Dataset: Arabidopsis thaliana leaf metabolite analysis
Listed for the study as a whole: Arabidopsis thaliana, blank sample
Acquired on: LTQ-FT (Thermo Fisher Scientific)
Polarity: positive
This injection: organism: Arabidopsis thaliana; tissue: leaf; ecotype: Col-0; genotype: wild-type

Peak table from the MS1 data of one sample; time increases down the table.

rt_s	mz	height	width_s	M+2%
57	810.374	6.0e3	6	-
58	626.345	9.8e3	23	-
58	647.237	9.4e3	22	-
59	267.951	2.1e4	18	-
59	1125.645	2.8e3	4	-
60	570.828	1.1e4	12	-
60	609.313	5.5e3	8	-
61	1360.765	4.3e3	8	-
63	265.954	2.4e4	13	-
63	1001.892	5.6e3	9	-
64	267.953	6.6e3	9	-
64	311.997	5.7e3	9	-
65	269.948	9.8e3	12	-
67	265.954	1.8e4	3	-
67	307.996	6.2e3	16	-
67	310.005	4.5e3	9	-
67	1103.653	6.0e3	16	-
71	1185.650	1.8e4	9	-
71	1139.599	1.6e4	6	-
71	1123.623	1.2e4	9	-
71	811.389	9.4e3	22	-
73	265.954	2.1e4	12	-
73	309.993	3.7e3	5	-
77	311.995	2.9e4	34	-
79	1124.625	9.6e3	8	-
80	1124.545	1.0e4	6	-
83	267.951	2.3e4	14	-
83	269.948	7.9e3	16	-
85	819.414	6.8e3	6	-
86	1139.597	7.8e3	18	-
89	267.951	1.8e4	4	-
90	1121.171	1.8e4	21	-
90	1118.720	1.4e4	18	-
90	1103.650	8.6e3	9	-
91	626.344	6.8e3	4	-
93	810.468	5.4e3	18	-
95	830.393	1.3e4	18	-
95	1101.790	8.3e3	9	-
97	307.996	8.6e3	13	-
98	224.945	5.2e3	9	-
98	609.323	3.5e3	7	-
99	267.951	1.9e4	10	-
100	309.004	1.1e4	9	-
101	609.312	5.5e3	13	-
101	810.968	4.8e3	7	-
102	829.390	3.1e4	44	-
103	609.267	4.3e4	5	-
103	265.954	2.3e4	19	-
103	267.951	2.1e4	12	-
103	819.417	7.0e3	9	-
103	821.409	6.3e3	6	-
103	680.350	5.1e3	6	-
105	553.931	1.5e4	9	-
105	811.391	1.1e4	29	-
106	953.433	1.6e4	8	-
106	811.002	1.0e4	5	-
108	553.250	4.5e3	10	-
109	1255.512	1.3e4	19	-
111	309.004	9.6e3	6	-
112	609.313	6.2e3	20	-
113	1120.674	1.4e4	6	-
113	1361.266	1.3e4	5	-
113	1103.654	8.2e3	21	-
113	1101.791	7.8e3	6	-
114	311.995	2.7e4	18	-
114	1256.518	1.0e4	6	-
114	609.310	4.2e3	9	-
117	609.265	4.1e4	20	-
117	570.326	2.0e4	23	-
117	608.269	1.6e4	48	-
117	626.345	9.4e3	24	-
117	609.249	7.2e3	18	-
118	810.890	2.5e4	23	-
118	267.951	2.0e4	18	-
118	821.409	6.4e3	8	-
118	810.860	3.9e3	8	-
119	265.954	2.1e4	10	-
124	1121.174	1.1e4	18	-
124	235.181	7.4e3	14	-
125	265.954	2.1e4	8	-
125	1126.692	5.5e3	12	-
126	269.948	1.1e4	14	-
126	307.996	9.3e3	7	-
127	311.001	1.2e4	24	-
127	609.255	4.8e3	7	-
128	830.393	1.3e4	25	-
128	609.230	4.7e3	7	-
130	810.971	4.7e3	12	-
131	311.996	1.7e4	6	-
131	1001.889	7.2e3	4	-
131	609.317	4.2e3	12	-
132	821.405	8.8e3	6	-
132	1139.596	8.2e3	19	-
132	810.363	6.9e3	13	-
132	1124.630	5.8e3	20	-
132	809.409	4.9e3	7	-
133	310.000	1.1e4	7	-
135	267.951	2.0e4	8	-
136	1123.625	9.9e3	16	-
137	810.868	9.0e3	12	-
140	309.992	5.8e3	8	-
141	819.417	8.6e3	19	-
142	810.365	5.3e3	5	-
142	309.993	5.2e3	10	-
144	570.828	1.4e4	10	-
144	1120.671	9.9e3	9	-
144	809.411	8.2e3	7	-
145	810.890	2.5e4	21	-
145	267.951	2.0e4	10	-
145	269.948	7.1e3	10	-
145	609.249	6.8e3	10	-
145	280.006	5.7e3	8	-
146	307.996	5.3e3	6	-
147	553.931	1.3e4	16	-
147	235.181	6.3e3	18	-
148	812.423	2.5e4	9	-
148	1102.616	2.3e4	10	-
148	810.357	2.1e4	6	-
148	821.910	2.0e4	11	-
148	1119.732	2.0e4	7	-
148	1103.650	1.9e4	6	-
150	1185.647	1.0e4	14	-
150	309.004	1.0e4	10	-
150	609.201	6.6e3	7	-
151	609.265	3.5e4	5	-
151	570.326	1.8e4	10	-
151	811.390	9.2e3	13	-
152	1361.259	7.9e3	6	-
154	811.472	5.8e3	11	-
154	1124.631	5.7e3	10	-
154	810.336	5.6e3	11	-
156	1139.598	8.5e3	28	-
158	311.995	2.5e4	16	-
158	265.954	1.8e4	5	-
158	308.003	1.3e4	16	-
158	235.181	6.6e3	7	-
159	1126.689	9.6e3	10	-
160	267.951	2.2e4	10	-
161	553.931	1.6e4	10	-
161	1120.671	1.3e4	18	-
161	570.827	1.2e4	10	-
162	1142.658	1.0e4	19	-
163	269.948	9.1e3	11	-
164	265.954	2.0e4	26	-
165	609.311	5.4e3	10	-
167	309.993	6.2e3	5	-
168	1361.260	8.3e3	16	-
172	810.865	6.2e3	6	-
173	1185.648	1.4e4	8	-
173	821.406	9.6e3	20	-
173	1124.625	8.9e3	9	-
173	810.967	7.2e3	5	-
176	808.406	1.4e4	63	-
176	309.993	7.3e3	32	-
176	609.249	4.4e3	9	-
177	1123.625	1.5e4	21	-
178	609.310	6.0e3	11	-
180	311.995	2.3e4	25	-
180	267.951	2.1e4	5	-
180	1002.389	1.1e4	6	-
184	810.368	5.9e3	14	-
185	265.954	1.7e4	6	-
185	1361.762	9.6e3	15	-
186	810.466	5.1e3	7	-
188	1185.649	9.2e3	6	-
190	1120.668	1.4e4	10	-
190	819.417	1.1e4	7	-
190	1001.893	6.7e3	5	-
192	1101.644	2.9e4	25	-
192	1121.671	1.7e4	4	-
192	1118.723	1.3e4	29	-
192	1361.258	1.2e4	4	-
192	1142.662	1.1e4	8	-
192	1124.628	7.7e3	32	-
193	267.951	2.6e4	12	-
194	265.954	2.2e4	23	-
194	625.276	1.2e4	15	-
195	647.238	8.5e3	14	-
197	821.406	1.3e4	11	-
198	953.442	1.6e4	11	-
199	307.996	4.5e3	26	-
200	1140.599	5.8e3	33	-
201	265.955	1.5e4	7	-
202	309.998	4.2e4	6	-
202	811.960	4.6e3	7	-
205	830.392	1.0e4	6	-
205	609.311	4.7e3	7	-
206	1120.667	1.4e4	5	-
208	609.324	4.8e3	9	-
209	609.247	6.5e3	8	-
210	1255.511	1.3e4	12	-
210	810.361	5.6e3	8	-
211	308.003	1.1e4	9	-
211	1361.767	9.4e3	8	-
212	810.864	6.2e3	8	-
213	811.392	1.1e4	5	-
213	625.276	1.1e4	9	-
213	810.968	4.4e3	9	-
214	609.264	3.9e4	21	-
214	608.269	1.7e4	26	-
214	553.931	1.5e4	26	-
214	235.181	5.7e3	19	-
214	609.255	5.5e3	7	-
215	1118.725	6.7e3	8	-
216	811.893	3.6e3	10	-
217	1120.673	8.9e3	8	-
217	1185.652	8.5e3	8	-
218	265.954	2.3e4	6	-
218	810.491	2.9e3	10	-
219	609.235	3.4e3	11	-
220	1101.860	5.4e3	7	-
222	310.006	3.0e3	9	-
223	830.393	1.4e4	22	-
224	625.278	1.2e4	10	-
224	811.394	7.8e3	10	-
225	810.467	8.3e3	7	-
227	311.995	2.7e4	7	-
227	267.951	2.3e4	7	-
227	808.408	1.1e4	10	-
227	269.948	9.4e3	22	-
227	307.996	5.6e3	13	-
228	1124.627	1.2e4	6	-
228	1103.654	1.2e4	7	-
229	983.420	6.7e3	9	-
229	280.006	5.4e3	10	-
231	1139.597	8.4e3	21	-
231	309.993	7.2e3	13	-
233	1001.891	1.0e4	11	-
234	821.407	1.2e4	24	-
234	1124.628	5.8e3	20	-
235	265.954	1.7e4	4	-
235	1118.723	1.4e4	12	-
236	1125.685	3.9e4	31	-
239	812.422	1.3e4	13	-
239	1142.657	1.1e4	7	-
239	819.415	9.6e3	7	-
239	810.363	8.4e3	13	-
240	1185.651	7.4e3	18	-
241	810.889	2.0e4	37	-
241	811.391	9.0e3	21	-
241	609.250	5.2e3	6	-
242	1002.392	1.1e4	11	-
243	553.931	2.0e4	13	-
243	625.276	9.8e3	14	-
244	1121.673	1.3e4	9	-
248	609.309	6.0e3	14	-
249	810.388	1.7e4	12	-
249	1118.724	1.2e4	11	-
249	269.948	8.7e3	17	-
250	1361.763	7.2e3	14	-
251	570.827	1.0e4	6	-
251	810.969	6.1e3	10	-
252	267.951	2.3e4	12	-
254	1121.171	2.1e4	8	-
254	808.405	1.4e4	24	-
254	1142.660	1.2e4	9	-
254	1103.650	1.2e4	8	-
254	1140.599	7.7e3	11	-
254	1186.646	7.0e3	7	-
254	609.374	6.5e3	7	-
256	235.181	6.5e3	10	-
256	609.216	5.5e3	7	-
259	609.310	2.2e4	7	-
259	310.003	2.1e4	13	-
263	267.951	2.0e4	13	-
263	609.317	4.6e3	12	-
264	1142.659	9.0e3	10	-
266	265.955	1.7e4	5	-
268	609.265	3.4e4	11	-
268	267.951	2.2e4	12	-
268	235.181	7.8e3	8	-
268	680.349	5.5e3	8	-
268	280.006	5.4e3	8	-
268	810.467	5.2e3	20	-
268	612.291	4.2e3	8	-
269	311.996	2.7e4	4	-
269	570.326	1.9e4	18	-
269	608.268	1.6e4	30	-
269	269.948	7.4e3	8	-
269	641.272	6.4e3	6	-
269	810.356	5.3e3	9	-
269	397.213	5.1e3	6	-
269	810.370	4.2e3	15	-
269	818.983	3.3e3	6	-
269	1101.617	3.2e3	12	-
270	1118.723	7.5e3	4	-
270	311.990	5.6e3	5	-
271	1139.599	5.3e3	11	-
272	311.997	1.1e4	5	-
274	626.345	9.9e3	10	-
274	647.237	6.7e3	12	-
275	1255.512	8.2e3	17	-
276	1361.261	1.2e4	7	-
277	812.423	1.4e4	34	-
277	309.993	6.0e3	15	-
278	818.413	2.7e4	26	-
278	1121.174	1.3e4	30	-
278	1140.600	5.2e3	9	-
279	265.954	2.3e4	7	-
279	626.346	9.4e3	6	-
279	810.360	5.5e3	19	-
280	1101.592	9.3e3	9	-
281	811.391	9.6e3	26	-
281	609.328	5.5e3	14	-
282	553.931	1.6e4	15	-
282	625.277	1.1e4	21	-
282	609.246	6.8e3	9	-
283	311.995	2.7e4	25	-
284	1121.675	1.2e4	15	-
286	609.234	4.0e3	14	-
287	267.951	2.3e4	12	-
287	1105.711	7.0e3	5	-
289	811.383	6.5e3	8	-
290	235.181	8.2e3	14	-
290	810.364	5.3e3	12	-
291	625.276	1.0e4	11	-
291	983.419	6.2e3	12	-
291	810.470	4.2e3	9	-
296	1001.892	1.4e4	8	-
296	609.251	4.7e3	6	-
298	647.237	7.4e3	8	-
304	290.847	3.6e4	4	-
304	212.852	1.9e4	4	-
305	434.744	1.1e4	5	-
306	432.746	3.5e4	7	-
306	296.813	2.4e4	8	-
306	768.592	1.7e4	5	-
306	953.433	1.3e4	5	-
307	516.708	3.1e4	7	-
307	394.790	2.6e4	5	-
307	548.697	2.5e4	8	-
307	736.603	1.6e4	5	-
307	808.547	1.3e4	5	-
308	342.819	4.7e4	6	-
308	684.631	2.8e4	6	-
308	466.734	2.3e4	8	-
308	646.674	2.0e4	5	-
308	806.547	2.0e4	5	-
308	686.629	1.7e4	5	-
309	632.659	2.5e4	8	-
309	716.621	2.3e4	7	-
309	890.510	2.1e4	5	-
309	884.544	1.8e4	5	-
309	212.852	1.6e4	5	-
309	802.581	1.5e4	6	-
310	206.886	3.3e4	5	-
310	800.583	2.6e4	8	-
310	594.703	1.6e4	6	-
310	634.657	1.4e4	8	-
311	273.138	3.0e4	7	-
311	460.768	2.7e4	5	-
311	626.693	2.5e4	5	-
311	544.730	2.5e4	7	-
311	376.807	2.1e4	7	-
312	292.846	3.6e4	6	-
312	290.849	2.2e4	6	-
313	364.780	4.3e4	4	-
313	273.136	4.3e4	5	-
313	280.819	4.3e4	4	-
313	206.886	3.7e4	4	-
316	287.162	4.5e4	5	-
316	309.998	2.0e4	4	-
317	235.181	3.1e4	10	-
317	222.029	2.9e4	5	-
323	296.066	4.5e4	6	-
323	249.206	2.8e4	6	-
325	938.865	8.9e3	8	-
327	378.035	4.2e4	15	-
327	380.032	1.1e4	14	-
328	652.229	8.4e3	6	-
329	258.110	3.6e4	6	-
329	937.862	1.3e4	30	-
330	396.259	1.4e4	11	-
330	408.090	1.2e4	6	-
332	490.177	3.1e4	12	-
332	394.111	2.7e4	8	-
333	610.284	2.2e4	15	-
333	311.995	1.4e4	15	-
336	249.206	2.3e4	15	-
336	497.058	7.4e3	5	-
337	379.038	5.8e3	12	-
337	377.041	5.3e3	6	-
340	249.206	2.8e4	15	-
341	1236.767	1.9e4	5	-
342	353.084	5.8e3	9	-
343	608.269	2.9e3	7	-
344	1139.651	4.1e4	35	-
344	332.155	5.1e3	6	-
345	236.184	1.2e4	15	-
345	816.985	6.5e3	11	-
345	1123.719	3.6e3	9	-
347	814.988	6.5e3	12	-
348	1141.658	1.2e4	27	-
349	293.063	1.8e4	5	-
349	272.134	1.1e4	7	-
350	746.328	2.2e4	7	-
351	293.063	2.5e4	6	-
351	272.134	8.6e3	6	-
351	531.189	6.8e3	5	-
352	308.002	1.5e4	6	-
